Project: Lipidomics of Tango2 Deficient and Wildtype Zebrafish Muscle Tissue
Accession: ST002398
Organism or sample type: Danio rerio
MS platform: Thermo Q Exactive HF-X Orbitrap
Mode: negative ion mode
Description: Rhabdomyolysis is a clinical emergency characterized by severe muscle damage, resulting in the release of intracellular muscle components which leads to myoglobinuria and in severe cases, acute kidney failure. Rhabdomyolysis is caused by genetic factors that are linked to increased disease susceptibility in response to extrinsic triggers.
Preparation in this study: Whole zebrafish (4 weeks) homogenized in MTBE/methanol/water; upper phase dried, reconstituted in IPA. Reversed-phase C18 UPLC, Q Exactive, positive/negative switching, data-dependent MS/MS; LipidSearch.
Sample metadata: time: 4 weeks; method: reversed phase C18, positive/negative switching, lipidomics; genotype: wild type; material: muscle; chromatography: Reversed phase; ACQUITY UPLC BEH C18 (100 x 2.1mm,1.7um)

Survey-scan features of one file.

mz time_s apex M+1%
220.8453 353 2.4e5 -
479.4118 354 9.9e5 33
374.1330 354 7.7e5 -
478.0839 354 4.8e5 -
463.4164 354 4.6e5 -
1136.2447 354 4.1e5 -
747.6203 354 3.6e5 -
353.1641 354 2.9e5 -
426.1045 355 1.5e6 -
428.1012 355 1.1e6 -
736.5877 355 9.2e5 -
395.1253 355 9.0e5 -
440.1564 355 8.8e5 -
381.1065 355 7.3e5 -
403.1260 355 7.1e5 -
446.1617 355 4.9e5 -
497.4221 355 4.8e5 -
297.1533 355 4.7e5 -
433.1139 355 4.7e5 -
732.4640 355 4.6e5 -
383.1035 355 4.1e5 -
594.3975 355 3.5e5 -
523.4386 355 3.1e5 -
409.3118 355 2.8e5 -
320.9967 355 2.7e5 -
509.4222 355 2.6e5 -
409.3692 355 2.5e5 -
395.3538 355 2.3e5 -
437.3653 355 2.0e5 -
419.0758 357 2.2e6 -
745.6121 357 2.2e6 -
255.2335 357 1.4e6 -
398.1243 357 1.0e6 -
399.1234 357 1.0e6 -
725.6437 357 9.2e5 53
863.5512 357 8.5e5 -
397.1235 357 7.4e5 -
682.4135 357 3.7e5 -
699.6058 357 2.7e5 -
401.1241 358 1.5e6 -
231.9319 358 1.3e6 -
321.2110 358 9.3e5 -
400.1250 358 7.2e5 -
662.3557 358 7.1e5 -
495.4431 358 4.4e5 -
491.3213 358 3.7e5 -
218.9008 358 3.4e5 -
365.2373 358 2.3e5 -
309.1749 360 2.8e6 16
325.1851 360 1.8e6 23
353.2014 360 1.8e6 25
735.5844 360 1.7e6 -
466.1720 360 1.5e6 -
468.1683 360 1.2e6 -
762.6026 360 1.1e6 48
337.2062 360 1.1e6 -
339.2004 360 1.1e6 -
219.8919 360 1.0e6 -
381.2324 360 7.8e5 -
441.2538 360 7.3e5 -
737.5842 360 5.7e5 -
481.4273 360 5.3e5 -
425.2584 360 5.2e5 -
397.1693 360 4.9e5 -
715.6147 360 4.9e5 48
215.8687 360 4.6e5 -
339.1635 360 3.9e5 -
864.5433 360 3.2e5 -
620.4135 360 3.2e5 -
357.2806 360 3.1e5 -
235.9262 360 2.6e5 -
428.1427 360 2.4e5 -
307.1945 360 2.0e5 -
746.6159 361 1.4e6 -
493.4275 361 9.3e5 -
477.3058 361 4.8e5 -
537.4537 361 3.5e5 -
485.2798 361 3.2e5 -
365.1795 361 3.2e5 -
225.7984 361 2.7e5 -
794.0768 361 2.3e5 -
440.0959 363 1.9e6 -
473.2838 363 1.4e6 37
218.9075 363 1.3e6 -
472.1773 363 7.6e5 -
423.1391 363 6.5e5 -
518.1226 363 4.3e5 -
520.1199 363 4.2e5 -
462.1491 363 4.1e5 -
456.1145 363 3.1e5 -
229.9206 363 2.8e5 -
217.8656 363 2.6e5 -
281.0034 363 1.9e5 -
452.1201 364 2.8e6 22
427.1397 364 1.9e6 -
688.3717 364 1.5e6 41
502.1025 364 1.3e6 23
424.1402 364 1.3e6 -
425.1396 364 1.1e6 -
421.1412 364 1.1e6 -
407.1221 364 1.1e6 43
221.8888 364 9.5e5 -
397.2273 364 9.3e5 -
459.1302 364 8.7e5 -
426.1408 364 8.3e5 -
429.1417 364 7.4e5 -
456.1310 364 6.4e5 -
708.4300 364 5.6e5 -
457.1297 364 4.4e5 -
467.1750 364 4.4e5 -
906.5527 364 2.7e5 -
400.1486 365 1.4e6 26
458.1304 365 5.6e5 -
379.1802 365 5.3e5 -
468.1838 365 4.9e5 -
845.5635 365 3.4e5 -
410.1225 365 2.9e5 -
217.8501 365 2.2e5 -
219.8456 367 2.4e6 -
207.8367 367 6.0e5 -
205.8397 367 5.7e5 -
358.9945 367 3.4e5 -
514.1118 368 7.4e5 -
332.9976 368 2.0e5 -
510.1177 369 1.7e6 38
453.3961 369 1.6e6 27
578.2620 369 4.6e5 -
596.3951 369 3.5e5 -
471.0252 369 2.7e5 -
560.0421 371 1.8e5 -
669.0524 372 3.1e5 -
323.0128 372 2.0e5 -
1566.9722 374 2.8e5 -
216.9890 374 2.8e5 -
791.5166 375 1.1e6 48
862.5874 375 8.0e5 -
283.0004 375 3.1e5 -
511.0381 375 2.0e5 -
303.0063 375 2.0e5 -
263.8898 377 2.5e5 -
321.8143 378 3.5e5 -
470.1039 379 1.0e6 -
468.1068 379 9.6e5 -
837.5207 379 8.4e5 80
827.4919 379 7.9e5 59
236.9959 379 4.5e5 -
846.0831 379 3.3e5 -
501.0162 379 3.0e5 -
411.1348 381 7.7e5 -
437.4007 381 6.8e5 -
866.5951 381 4.3e5 -
415.0184 381 2.8e5 -
486.1619 381 2.3e5 -
863.5334 382 1.4e6 54
1588.0674 382 3.4e5 75
879.5054 382 2.3e5 -
344.9966 382 2.1e5 -
482.1669 383 2.0e6 26
853.5078 383 1.1e6 72
819.0806 383 4.5e5 -
522.1380 383 3.4e5 -
1075.0797 383 3.3e5 -
508.3419 383 2.9e5 -
420.9910 383 2.5e5 -
490.1019 383 2.4e5 -
866.1180 383 1.9e5 -
863.5763 385 1.5e6 36
409.1379 385 1.2e6 29
518.1438 385 9.3e5 37
847.5645 385 6.0e5 -
880.5256 385 5.8e5 -
937.4806 385 4.7e5 -
936.4772 385 4.5e5 -
433.0907 385 4.0e5 -
319.8174 385 3.3e5 -
341.0038 385 3.1e5 -
269.2489 385 2.7e5 -
209.8337 385 2.2e5 -
668.2126 386 1.4e6 -
670.2100 386 1.3e6 31
206.9727 386 2.9e5 -
248.9958 386 2.1e5 -
861.0556 387 3.0e5 -
332.1130 387 2.4e5 -
294.1828 387 2.3e5 -
430.0912 389 1.9e6 19
862.6074 389 1.0e6 38
434.0847 389 4.8e5 -
369.1742 389 4.4e5 -
255.2331 389 3.4e5 -
734.4787 389 3.3e5 -
431.0125 389 3.2e5 -
434.0265 389 2.5e5 -
358.9944 389 1.9e5 -
451.0187 390 3.5e5 -
495.1088 390 2.6e5 -
405.0160 392 2.4e5 -
564.3981 393 6.7e5 56
507.3705 393 6.2e5 51
669.2162 393 5.1e5 -
297.2435 393 2.8e5 -
218.8976 393 1.9e5 -
255.8227 394 1.6e6 -
257.8197 394 1.4e6 -
821.5623 394 8.9e5 40
266.9865 394 3.1e5 -
736.5875 394 2.4e5 -
878.0799 394 2.3e5 -
507.4431 394 1.8e5 -
373.0097 394 1.6e5 -
467.4115 396 5.7e5 38
792.4847 396 5.2e5 58
427.3224 396 4.2e5 -
858.5544 396 3.7e5 -
235.9260 396 2.0e5 -
343.0003 396 1.9e5 -
381.2320 396 1.8e5 -
415.0183 396 1.6e5 -
366.2205 397 9.5e5 -
460.1556 397 2.6e5 -
479.3208 397 2.3e5 -
851.1061 397 2.3e5 -
332.9968 397 2.2e5 -
300.9914 397 2.0e5 -
361.0092 397 1.6e5 -
481.0095 398 2.9e5 -
699.2552 400 8.8e5 35
538.4129 400 8.8e5 38
218.9798 400 5.4e5 -
863.5980 400 3.9e5 -
732.4647 400 3.0e5 -
218.9870 400 2.7e5 -
1566.9717 400 2.4e5 -
861.6006 400 2.4e5 -
377.0043 400 1.6e5 -
420.9905 400 1.5e5 -
794.0750 401 3.6e5 -
1075.0768 401 3.1e5 -
862.5241 401 2.7e5 -
491.0488 401 2.0e5 -
324.9903 401 1.7e5 -
232.9842 401 1.6e5 -
268.9851 401 1.6e5 -
432.0881 403 1.7e6 -
264.9905 404 2.8e5 -
539.7884 404 1.9e5 -
491.3206 405 2.3e5 -
242.9870 405 1.7e5 -
413.0037 405 1.5e5 -
456.1067 407 5.4e5 -
823.0759 407 3.6e5 -
523.4740 407 2.8e5 -
526.1929 407 2.1e5 -
373.0095 407 1.9e5 -
432.1235 407 1.9e5 -
509.3316 408 2.9e6 33
818.5010 408 1.8e6 52
758.4778 408 9.1e5 48
551.4695 408 3.7e5 -
217.8499 410 1.8e5 -
217.8652 411 1.9e5 -
201.8347 413 2.9e5 -
299.8663 413 2.8e5 -
834.5315 413 2.8e5 -
919.4755 413 2.3e5 -
415.0173 413 2.3e5 -
323.0124 413 2.1e5 -
763.4571 414 8.3e5 57
863.5071 414 7.7e5 34
809.5634 414 4.0e5 -
436.0271 414 2.5e5 -
599.0508 414 2.4e5 -
863.6079 417 4.0e5 -
320.9966 417 2.3e5 -
465.2077 418 2.9e5 -
220.8450 418 2.1e5 -
261.8925 420 4.5e5 -
795.5047 420 3.9e5 -
367.0343 420 2.9e5 -
361.0093 420 1.9e5 -
297.8692 421 2.2e5 -
540.0370 421 1.9e5 -
297.1527 421 1.9e5 -
815.4906 423 1.0e6 61
456.1069 423 6.8e5 35
734.4781 423 5.8e5 48
218.9106 423 5.6e5 -
263.8895 423 3.4e5 -
460.1003 423 3.2e5 -
215.8683 423 3.0e5 -
1666.9630 423 2.3e5 -
254.9864 423 1.5e5 -
493.3369 424 1.0e6 36
471.0247 424 2.9e5 -
535.7937 424 2.9e5 -
813.0724 424 2.9e5 -
730.4479 424 2.5e5 -
1466.9756 424 2.1e5 -
794.5005 426 1.1e6 -
612.0395 426 2.5e5 -
877.4895 427 6.2e5 73
1075.0781 427 2.8e5 -
837.0923 427 2.5e5 -
405.0163 427 2.2e5 -
862.5392 427 2.2e5 -
441.3376 428 4.9e5 33
868.6107 428 4.3e5 66
921.1715 428 2.3e5 -
491.0490 430 2.0e5 -
697.4925 431 2.4e5 -
861.6259 431 2.2e5 -
248.9956 431 2.1e5 -
300.9912 431 1.9e5 -
864.5201 433 2.9e5 -
321.8141 433 2.8e5 -
423.0070 433 1.9e5 -
401.0034 433 1.9e5 -
784.4949 434 1.5e6 48
440.9971 434 2.5e5 -
460.1554 434 2.0e5 -
960.4286 435 4.7e5 64
835.5591 435 3.8e5 -
853.4890 437 1.3e6 -
1007.2632 437 2.5e5 -
264.9907 437 2.5e5 -
201.8020 438 1.1e6 -
492.1101 438 1.1e6 -
626.2751 438 7.3e5 -
259.8163 438 5.8e5 -
286.9929 438 5.6e5 -
504.1183 438 4.9e5 -
865.0325 438 4.7e5 -
344.9967 438 2.6e5 -
218.8997 440 1.5e6 -
862.6253 440 1.0e6 -
789.4744 440 9.1e5 62
834.5546 440 7.2e5 -
954.3945 440 7.0e5 56
964.4248 440 7.0e5 80
454.1358 440 7.0e5 -
990.3734 440 6.6e5 -
992.3711 440 5.7e5 -
1028.3495 440 5.6e5 -
950.4833 440 4.1e5 -
461.0035 440 4.0e5 -
1001.4807 440 2.9e5 -
325.1851 441 2.2e6 17
841.5058 441 1.7e6 66
933.4917 441 1.5e6 72
917.5204 441 1.1e6 53
494.1068 441 1.1e6 -
762.6013 441 1.0e6 -
442.1114 441 9.9e5 -
321.2107 441 8.0e5 -
1641.0283 441 7.5e5 107
219.8917 441 7.4e5 -
821.5930 441 7.4e5 40
923.4656 441 6.4e5 66
297.1531 441 6.1e5 -
456.1327 441 5.3e5 -
327.2331 441 5.2e5 -
496.1037 441 5.1e5 -
468.1871 441 4.8e5 -
409.1376 441 4.4e5 -
1765.9554 441 4.1e5 -
425.2588 441 3.9e5 -
223.8858 441 3.3e5 -
419.2405 441 3.0e5 -
540.4285 441 2.8e5 -
411.1351 441 2.7e5 -
309.1749 442 2.5e6 16
473.2837 442 2.0e6 28
823.5805 442 2.0e6 60
472.1194 442 1.8e6 20
860.5684 442 1.5e6 51
339.2006 442 1.4e6 22
402.1642 442 1.0e6 -
826.5622 442 1.0e6 46
221.8888 442 9.4e5 -
479.3574 442 9.3e5 36
481.4272 442 8.5e5 -
455.1464 442 7.7e5 -
1573.0809 442 7.0e5 -
441.2534 442 6.7e5 -
463.1475 442 6.0e5 -
683.0471 442 5.7e5 -
381.2319 442 5.7e5 -
837.5089 442 5.1e5 -
404.1611 442 5.0e5 -
465.3415 442 4.7e5 -
485.2797 442 4.1e5 -
481.0096 442 3.7e5 -
393.2408 442 3.6e5 -
411.0060 442 3.1e5 -
426.1563 444 2.5e6 -
427.1548 444 2.5e6 -
353.2011 444 1.6e6 19
425.1551 444 1.2e6 -
590.4475 444 8.9e5 34
397.2273 444 8.9e5 -
